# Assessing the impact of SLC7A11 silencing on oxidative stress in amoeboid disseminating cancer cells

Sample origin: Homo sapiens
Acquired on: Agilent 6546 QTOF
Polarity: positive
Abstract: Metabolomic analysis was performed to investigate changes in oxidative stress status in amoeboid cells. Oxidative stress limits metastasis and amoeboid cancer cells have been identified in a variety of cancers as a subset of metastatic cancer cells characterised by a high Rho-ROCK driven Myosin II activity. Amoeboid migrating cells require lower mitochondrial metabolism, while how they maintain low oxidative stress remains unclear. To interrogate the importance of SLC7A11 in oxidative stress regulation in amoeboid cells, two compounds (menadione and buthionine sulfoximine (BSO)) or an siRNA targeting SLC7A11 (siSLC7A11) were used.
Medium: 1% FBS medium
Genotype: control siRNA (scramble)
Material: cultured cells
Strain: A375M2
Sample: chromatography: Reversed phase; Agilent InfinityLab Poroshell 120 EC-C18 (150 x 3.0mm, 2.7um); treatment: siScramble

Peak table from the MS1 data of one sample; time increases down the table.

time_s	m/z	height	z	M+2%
1128	216.922	2.7e3	-	-
1129	1068.810	4.0e3	-	-
1129	314.340	3.4e3	-	-
1129	397.290	3.4e3	-	-
1129	702.860	3.3e3	-	-
1129	338.235	3.2e3	-	-
1129	158.963	3.1e3	-	-
1129	413.531	2.7e3	-	-
1130	755.536	4.9e3	1	-
1130	166.086	4.5e3	-	-
1130	366.268	3.2e3	-	-
1130	762.588	3.0e3	-	-
1130	419.239	2.7e3	-	-
1130	333.179	2.7e3	-	-
1130	619.437	2.7e3	-	-
1130	672.523	2.6e3	-	-
1131	385.377	5.9e3	-	-
1131	748.624	3.6e3	1	-
1131	784.583	3.0e3	-	-
1132	333.314	6.2e3	-	-
1132	340.393	4.8e3	-	-
1132	798.595	3.9e3	1	-
1132	275.160	2.8e3	-	-
1132	497.287	2.8e3	-	-
1132	305.167	2.7e3	-	-
1133	312.326	3.7e3	-	-
1133	721.503	3.3e3	-	-
1133	634.867	3.2e3	-	-
1133	415.316	3.2e3	-	-
1133	432.239	3.1e3	-	-
1133	288.086	2.9e3	-	-
1133	838.836	2.6e3	-	-
1134	242.127	4.3e3	-	-
1134	220.146	3.6e3	-	-
1134	249.183	3.0e3	-	-
1135	481.401	5.8e3	-	-
1135	538.444	4.0e3	-	-
1135	355.366	3.7e3	-	-
1136	249.156	6.3e3	-	-
1136	323.197	4.9e3	-	-
1136	519.347	4.0e3	-	-
1136	1075.704	4.0e3	-	-
1136	761.392	3.8e3	-	-
1136	316.222	3.7e3	-	-
1136	209.116	3.6e3	-	-
1136	327.393	3.6e3	-	-
1136	930.687	3.3e3	-	-
1136	584.879	3.3e3	-	-
1136	482.404	3.2e3	-	-
1136	413.191	3.0e3	-	-
1136	379.244	2.9e3	-	-
1136	756.547	2.8e3	-	-
1136	591.460	2.6e3	-	-
1136	409.235	2.6e3	-	-
1137	121.039	7.0e3	-	-
1137	151.027	4.3e3	-	-
1137	325.198	4.1e3	-	-
1137	876.570	3.5e3	-	-
1137	385.308	3.2e3	-	-
1137	433.159	3.0e3	-	-
1137	150.034	2.9e3	-	-
1137	295.187	2.6e3	-	-
1138	351.029	5.8e3	-	-
1138	431.249	4.0e3	-	-
1138	345.206	3.6e3	-	-
1138	307.150	3.2e3	-	-
1138	133.101	3.2e3	-	-
1138	375.247	2.9e3	-	-
1138	268.298	2.9e3	-	-
1139	349.197	4.9e3	-	-
1139	331.186	3.9e3	-	-
1139	437.344	3.9e3	-	-
1139	830.563	3.5e3	-	-
1139	567.360	3.4e3	-	-
1139	122.096	3.3e3	-	-
1139	628.493	3.1e3	-	-
1139	341.283	3.0e3	-	-
1139	678.480	2.8e3	-	-
1139	407.202	2.7e3	-	-
1139	219.173	2.7e3	-	-
1140	470.366	4.8e3	-	-
1140	1069.803	4.1e3	-	-
1140	353.228	4.1e3	-	-
1140	517.347	3.5e3	-	-
1140	215.124	3.5e3	-	-
1140	130.159	2.7e3	-	-
1141	1085.796	4.6e3	-	-
1141	430.259	4.2e3	-	-
1141	430.913	3.4e3	-	-
1141	371.275	3.0e3	-	-
1141	259.165	2.9e3	-	-
1141	320.255	2.6e3	-	-
1142	118.068	3.5e3	-	-
1143	389.362	4.2e3	-	-
1143	362.924	3.5e3	-	-
1143	498.899	3.1e3	-	-
1143	255.120	2.9e3	-	-
1143	788.601	2.7e3	-	-
1143	727.507	2.6e3	-	-
1144	551.631	6.0e3	-	-
1144	389.378	4.2e3	-	-
1144	723.445	3.7e3	-	-
1144	327.077	3.6e3	-	-
1144	392.314	2.9e3	-	-
1144	634.459	2.9e3	-	-
1144	403.358	2.7e3	-	-
1144	327.213	2.7e3	-	-
1145	365.288	6.8e3	-	-
1145	562.365	6.2e3	2	-
1145	287.161	3.9e3	-	-
1145	292.223	3.8e3	-	-
1145	301.176	3.7e3	-	-
1145	406.202	3.7e3	-	-
1145	394.244	3.3e3	-	-
1145	702.861	3.2e3	-	-
1145	584.381	3.0e3	-	-
1145	517.363	3.0e3	-	-
1146	1053.806	4.2e3	-	-
1146	176.142	3.2e3	-	-
1146	122.081	2.9e3	-	-
1146	229.140	2.9e3	-	-
1146	409.217	2.8e3	-	-
1146	887.553	2.8e3	-	-
1147	354.408	7.0e3	-	-
1147	127.072	6.6e3	-	-
1147	569.402	3.8e3	-	-
1147	335.100	3.6e3	-	-
1147	851.558	3.5e3	-	-
1147	362.925	3.3e3	-	-
1147	1076.713	3.0e3	-	-
1148	428.371	6.9e3	-	-
1148	389.382	5.4e3	-	-
1148	204.038	5.3e3	-	-
1148	1070.785	3.6e3	-	-
1148	946.662	3.6e3	-	-
1148	463.300	3.1e3	-	-
1148	293.208	3.0e3	-	-
1148	347.329	3.0e3	-	-
1148	105.953	2.8e3	-	-
1148	575.413	2.6e3	-	-
1149	100.075	4.6e3	-	-
1149	307.233	3.8e3	-	-
1149	569.312	3.1e3	-	-
1150	930.673	5.4e3	-	-
1150	309.165	3.9e3	-	-
1150	327.193	3.6e3	-	-
1150	362.237	2.8e3	-	-
1151	345.166	7.1e3	-	-
1151	672.417	5.8e3	-	-
1151	589.437	4.5e3	-	-
1151	341.264	4.4e3	-	-
1151	383.181	3.5e3	-	-
1151	613.336	3.0e3	-	-
1152	600.481	6.6e3	1	-
1152	400.394	5.8e3	-	-
1152	571.375	5.5e3	-	-
1152	365.191	4.4e3	-	-
1152	353.229	4.3e3	-	-
1152	732.547	4.2e3	-	-
1152	313.319	3.7e3	-	-
1152	319.187	3.1e3	-	-
1152	689.435	2.9e3	-	-
1152	746.563	2.6e3	-	-
1153	405.165	7.0e3	-	-
1153	358.978	4.5e3	-	-
1153	395.271	4.0e3	-	-
1153	383.275	3.8e3	-	-
1153	567.350	3.8e3	-	-
1153	583.351	3.2e3	-	-
1153	520.261	2.7e3	-	-
1154	723.439	5.6e3	-	-
1154	328.383	4.2e3	-	-
1154	327.195	4.0e3	-	-
1154	297.240	3.8e3	-	-
1154	437.246	3.4e3	-	-
1154	368.424	3.0e3	-	-
1154	351.248	2.8e3	-	-
1154	465.369	2.7e3	-	-
1155	540.352	5.4e3	2	-
1155	1070.808	4.6e3	-	-
1155	590.430	4.1e3	-	-
1155	305.170	3.8e3	-	-
1155	319.237	3.7e3	-	-
1155	1075.709	3.3e3	-	-
1155	517.330	3.2e3	-	-
1155	406.342	3.2e3	-	-
1155	537.359	3.2e3	-	-
1155	407.238	3.1e3	-	-
1155	293.135	2.9e3	-	-
1155	421.288	2.8e3	-	-
1156	810.596	4.0e3	-	-
1156	877.569	3.5e3	-	-
1156	644.386	3.5e3	-	-
1156	221.189	3.1e3	-	-
1157	309.181	5.0e3	-	-
1157	570.469	4.5e3	-	-
1157	601.335	3.8e3	-	-
1157	355.147	3.1e3	-	-
1157	507.364	3.0e3	-	-
1157	437.285	2.7e3	-	-
1158	451.229	5.1e3	-	-
1158	371.161	4.9e3	-	-
1158	375.248	4.2e3	-	-
1158	575.409	4.0e3	-	-
1158	930.680	3.9e3	-	-
1158	568.403	3.3e3	-	-
1158	634.452	2.9e3	-	-
1158	409.217	2.8e3	-	-
1159	444.402	7.3e3	1	-
1159	359.217	4.8e3	-	-
1159	584.470	4.8e3	-	-
1159	123.080	4.3e3	-	-
1159	337.197	4.3e3	-	-
1159	319.186	3.2e3	-	-
1159	459.383	3.1e3	-	-
1159	353.207	3.1e3	-	-
1159	315.188	3.1e3	-	-
1159	407.203	2.9e3	-	-
1159	731.501	2.8e3	-	-
1160	571.378	6.0e3	-	-
1160	333.179	4.2e3	-	-
1160	619.436	3.4e3	-	-
1161	243.134	7.1e3	-	-
1161	307.187	5.3e3	-	-
1161	443.399	4.1e3	-	-
1161	475.306	4.0e3	-	-
1161	359.183	3.7e3	-	-
1161	319.259	3.6e3	-	-
1161	451.301	2.9e3	-	-
1161	421.253	2.6e3	-	-
1162	351.134	6.0e3	-	-
1162	498.281	5.2e3	-	-
1162	496.418	5.1e3	-	-
1162	211.168	4.5e3	-	-
1162	265.178	4.4e3	-	-
1162	572.365	4.3e3	-	-
1162	303.192	4.2e3	-	-
1162	411.266	4.0e3	-	-
1162	370.299	3.9e3	-	-
1163	567.349	6.1e3	-	-
1163	509.433	5.8e3	-	-
1163	406.199	3.6e3	-	-
1163	209.115	3.4e3	-	-
1163	381.186	3.0e3	-	-
1163	924.262	3.0e3	-	-
1163	697.683	2.9e3	-	-
1164	569.418	4.0e3	-	-
1164	570.404	3.8e3	-	-
1164	680.475	3.5e3	-	-
1164	329.322	3.3e3	-	-
1164	229.140	3.1e3	-	-
1164	828.546	3.0e3	-	-
1165	128.025	6.4e3	-	-
1165	452.392	4.4e3	-	-
1165	309.203	3.8e3	-	-
1165	321.165	3.8e3	-	-
1165	194.153	3.7e3	-	-
1165	687.438	3.5e3	-	-
1165	754.541	3.4e3	-	-
1165	795.542	3.2e3	-	-
1165	381.331	2.9e3	-	-
1166	326.390	6.6e3	-	-
1166	541.404	5.9e3	-	-
1166	504.303	4.6e3	-	-
1166	274.273	4.5e3	-	-
1166	293.208	4.3e3	-	-
1166	292.083	4.2e3	-	-
1166	918.537	3.7e3	-	-
1166	765.531	3.6e3	-	-
1166	237.110	3.5e3	-	-
1166	273.182	3.5e3	-	-
1167	445.311	5.9e3	-	-
1167	312.326	5.7e3	-	-
1167	398.275	4.7e3	-	-
1167	307.223	4.4e3	-	-
1167	526.287	4.2e3	-	-
1167	518.340	4.0e3	-	-
1167	395.272	3.9e3	-	-
1167	526.336	3.7e3	-	-
1168	393.259	5.1e3	-	-
1168	309.296	4.8e3	-	-
1168	403.192	4.6e3	-	-
1168	361.233	4.5e3	-	-
1168	351.176	4.5e3	-	-
1168	496.296	4.4e3	-	-
1168	327.249	4.1e3	-	-
1168	609.412	3.9e3	-	-
1168	451.265	3.8e3	-	-
1168	335.181	3.6e3	-	-
1168	481.281	3.2e3	-	-
1169	571.387	6.0e3	-	-
1169	482.322	5.5e3	-	-
1169	557.436	4.9e3	-	-
1169	255.120	4.4e3	-	-
1169	275.171	4.3e3	-	-
1169	545.469	4.2e3	-	-
1169	325.270	4.1e3	-	-
1169	381.223	3.9e3	-	-
1169	540.354	3.8e3	-	-
1169	379.279	3.4e3	-	-
1169	415.301	3.3e3	-	-
1169	1027.672	3.3e3	-	-
1169	441.311	3.1e3	-	-
1169	508.373	3.0e3	-	-
1170	535.445	4.6e3	-	-
1170	201.111	4.2e3	-	-
1170	419.274	4.0e3	-	-
1170	437.286	3.7e3	-	-
1170	526.359	3.6e3	-	-
1170	628.498	3.5e3	-	-
1170	379.208	3.5e3	-	-
1171	376.317	6.9e3	-	-
1171	193.121	6.7e3	-	-
1171	534.418	6.7e3	-	-
1171	371.275	4.8e3	-	-
1171	382.280	4.6e3	-	-
1171	389.228	3.8e3	-	-
1172	476.299	5.4e3	-	-
1172	119.085	5.3e3	-	-
1172	391.243	3.4e3	-	-
1173	269.207	6.7e3	-	-
1173	315.190	6.4e3	-	-
1173	321.203	5.5e3	-	-
1173	882.641	5.3e3	-	-
1173	339.249	4.9e3	-	-
1173	513.410	4.8e3	-	-
1173	443.239	4.4e3	-	-
1173	109.101	4.3e3	-	-
1173	583.349	4.0e3	-	-
1173	463.301	3.9e3	-	-
1173	930.221	3.7e3	-	-
1173	353.227	3.7e3	-	-
1173	323.181	3.7e3	-	-
1173	351.247	3.2e3	-	-
1173	383.276	3.1e3	-	-
1174	1068.844	4.2e3	-	-
1174	481.277	2.9e3	-	-
1175	784.584	6.7e3	-	-
1175	361.345	4.4e3	-	-
1175	504.323	4.3e3	-	-
1175	731.500	4.3e3	-	-
1175	419.235	4.3e3	-	-
1175	591.467	4.0e3	-	-
1176	396.260	5.5e3	-	-
1176	355.347	4.6e3	-	-
1176	303.193	3.8e3	-	-
1176	687.443	3.4e3	-	-
1176	203.140	3.3e3	-	-
1176	493.348	3.3e3	-	-
1177	179.069	7.2e3	-	-
1177	473.316	7.1e3	-	-
1177	219.137	6.6e3	-	-
1177	603.439	5.6e3	-	-
1177	501.388	4.9e3	-	-
1177	252.239	4.2e3	-	-
1177	783.619	3.3e3	-	-
1177	538.365	3.2e3	-	-
1177	421.291	3.2e3	-	-
1178	165.054	6.8e3	-	-
1178	830.567	6.3e3	-	-
1178	560.457	6.0e3	-	-
1178	259.167	5.8e3	-	-
1178	813.562	4.9e3	1	-
1178	115.053	4.9e3	-	-
1178	137.059	4.6e3	-	-
1178	496.301	4.1e3	-	-
1178	558.447	4.1e3	-	-
1178	121.064	3.8e3	-	-
1178	337.248	3.4e3	-	-
1179	537.904	5.6e3	-	-
1179	1071.792	5.4e3	-	-
1179	383.182	4.9e3	-	-
1179	347.218	4.8e3	-	-
1179	469.384	4.7e3	-	-
1179	477.273	4.7e3	-	-
1179	941.635	4.5e3	-	-
1179	329.321	3.4e3	-	-
1180	219.174	6.9e3	-	-
1180	242.282	4.3e3	-	-
1180	309.130	4.1e3	-	-
1181	485.358	5.7e3	-	-
1181	969.661	3.9e3	-	-
1181	277.213	3.8e3	-	-
1181	167.069	3.7e3	-	-
1181	564.375	3.7e3	-	-
1182	806.566	5.9e3	-	-
1182	601.355	5.5e3	-	-
1182	1061.801	5.4e3	-	-
1182	851.553	5.3e3	-	-
1182	925.638	4.7e3	-	-
1182	768.583	4.5e3	-	-
1182	371.162	4.4e3	-	-
1182	435.271	4.1e3	-	-
1182	393.222	3.9e3	-	-
1182	351.249	3.7e3	-	-
1182	433.363	3.6e3	-	-
1183	545.417	6.1e3	-	-
1183	759.568	5.9e3	-	-
1183	832.576	5.0e3	-	-
1183	924.270	4.3e3	-	-
